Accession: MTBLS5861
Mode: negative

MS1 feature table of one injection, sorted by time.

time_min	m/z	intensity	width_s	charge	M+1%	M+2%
10.76	703.524	1.8e4	18	-	-	-
10.76	312.854	1.7e4	13	-	-	-
10.76	823.849	1.6e4	7	2	110	-
10.76	824.377	1.6e4	8	3	194	-
10.76	824.409	1.4e4	7	3	116	-
10.76	824.211	1.2e4	7	-	-	-
10.76	825.453	1.0e4	7	-	-	-
10.79	849.582	1.1e5	23	-	-	-
10.79	851.589	4.0e4	10	-	-	-
10.79	823.716	2.6e4	10	-	-	-
10.82	794.574	2.2e5	13	1	47	14
10.82	863.412	1.0e5	16	3	232	-
10.82	890.067	6.4e4	18	-	-	-
10.82	890.489	5.3e4	20	-	-	-
10.82	864.307	4.6e4	18	1	66	-
10.82	863.098	3.3e4	18	-	-	-
10.82	865.034	3.1e4	16	3	89	-
10.82	863.170	1.6e4	11	-	-	-
10.85	863.870	2.0e5	12	1	22	-
10.85	889.158	6.4e4	18	3	222	-
10.85	864.098	6.0e4	16	1	67	29
10.85	864.171	5.6e4	18	1	63	29
10.85	863.136	5.5e4	15	3	159	-
10.85	863.017	5.4e4	15	-	-	-
10.85	864.481	5.4e4	16	1	50	25
10.85	760.533	5.1e4	13	1	50	18
10.85	864.378	5.1e4	15	2	86	-
10.85	865.004	4.8e4	15	1	49	16
10.85	864.203	3.6e4	18	1	81	-
10.85	862.991	3.3e4	7	-	-	-
10.85	865.735	3.1e4	15	1	38	-
10.85	865.518	2.6e4	15	1	55	-
10.85	865.902	2.3e4	16	1	37	-
10.85	865.938	2.1e4	15	1	35	-
10.85	866.075	2.0e4	15	1	44	-
10.85	888.266	1.3e4	8	-	-	-
10.85	888.161	1.2e4	8	-	-	-
10.85	892.467	1.2e4	13	-	-	-
10.85	868.676	1.1e4	7	1	79	-
10.85	868.707	1.1e4	12	-	-	-
10.87	790.661	1.4e5	13	1	61	19
10.87	864.797	1.4e5	12	1	17	7
10.87	790.755	1.3e5	8	1	32	10
10.87	863.520	1.3e5	15	2	100	-
10.87	862.952	1.2e5	12	2	56	-
10.87	863.341	8.2e4	15	1	67	35
10.87	864.134	7.0e4	15	1	48	24
10.87	863.239	6.1e4	16	-	-	-
10.87	864.550	5.9e4	18	1	46	23
10.87	864.239	5.5e4	15	1	62	23
10.87	863.275	5.1e4	20	-	-	-
10.87	864.448	5.1e4	15	2	118	-
10.87	864.276	4.9e4	15	1	68	24
10.87	791.274	3.2e4	12	1	46	-
10.87	791.307	3.1e4	12	1	72	-
10.87	791.340	3.1e4	12	1	55	-
10.87	791.828	3.0e4	12	1	35	-
10.87	865.415	2.8e4	15	1	47	-
10.87	791.241	2.7e4	12	1	61	35
10.87	791.177	2.6e4	12	-	-	-
10.87	791.208	2.5e4	12	-	-	-
10.87	791.863	2.5e4	12	2	83	-
10.87	791.928	2.4e4	12	2	70	-
10.87	792.030	2.3e4	8	3	89	-
10.87	791.994	2.2e4	12	2	98	-
10.87	791.892	2.1e4	12	-	-	-
10.87	866.039	2.1e4	16	-	-	-
10.87	791.108	2.1e4	12	3	108	-
10.87	865.970	2.1e4	16	-	-	-
10.87	791.143	2.1e4	10	3	195	-
10.87	742.619	2.1e4	10	-	-	-
10.87	892.251	1.9e4	21	-	-	-
10.87	791.045	1.8e4	12	3	179	-
10.87	791.080	1.8e4	7	3	177	-
10.87	791.963	1.6e4	12	3	136	-
10.87	791.014	1.3e4	10	-	-	-
10.87	790.984	1.3e4	8	-	-	-
10.87	792.933	1.3e4	7	-	-	-
10.87	793.066	1.2e4	8	-	-	-
10.87	866.384	1.1e4	12	1	64	-
10.87	792.967	1.1e4	8	-	-	-
10.87	792.869	1.0e4	7	-	-	-
10.87	872.549	1.0e4	12	-	-	-
10.90	866.619	2.1e5	20	1	24	-
10.90	888.975	1.9e5	13	1	47	30
10.90	889.440	1.4e5	16	1	55	-
10.90	889.404	1.3e5	16	1	50	-
10.90	890.034	1.1e5	18	1	53	27
10.90	889.300	1.0e5	15	1	67	-
10.90	890.168	9.7e4	18	1	42	21
10.90	890.271	9.1e4	16	1	49	23
10.90	889.223	9.0e4	16	3	138	-
10.90	890.102	8.8e4	18	1	55	36
10.90	889.264	8.4e4	18	-	-	-
10.90	890.133	7.9e4	18	1	78	-
10.90	890.210	7.7e4	20	1	61	30
10.90	863.310	7.0e4	18	-	-	-
10.90	890.376	6.4e4	18	1	62	-
10.90	890.895	6.3e4	18	1	48	-
10.90	889.041	6.2e4	16	3	172	-
